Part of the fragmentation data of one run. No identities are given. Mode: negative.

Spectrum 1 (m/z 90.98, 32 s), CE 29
88.85 | 1
90.77 | 100

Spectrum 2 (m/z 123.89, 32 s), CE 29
61.76 | 100
79.11 | 18
79.76 | 66
104.96 | 5
123.89 | 27

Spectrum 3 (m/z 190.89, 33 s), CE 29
110.81 | 100
172.84 | 42

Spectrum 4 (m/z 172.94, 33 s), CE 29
110.74 | 56
128.74 | 100

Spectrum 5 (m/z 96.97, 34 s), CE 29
52.74 | 3
96.69 | 100

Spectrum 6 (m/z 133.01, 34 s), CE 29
114.89 | 17
132.88 | 100

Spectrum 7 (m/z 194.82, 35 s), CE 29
96.67 | 100
132.80 | 12

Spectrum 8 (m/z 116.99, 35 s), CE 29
72.78 | 1
98.91 | 1
116.89 | 100

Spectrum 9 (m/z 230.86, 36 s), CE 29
96.69 | 100
132.70 | 64

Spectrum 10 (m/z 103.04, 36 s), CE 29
58.84 | 4
73.94 | 1
88.78 | 3
102.82 | 100

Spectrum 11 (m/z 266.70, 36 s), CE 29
132.74 | 100

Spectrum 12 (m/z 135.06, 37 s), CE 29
74.82 | 2
88.91 | 2
115.84 | 5
116.88 | 6
134.84 | 100

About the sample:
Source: Nicotiana tabacum
Material: leaf
Method: LC-MS negative ion mode, Thermo LTQ
Strain: White Burley
Data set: M-CMV infected Nicotiana tabacum
Repository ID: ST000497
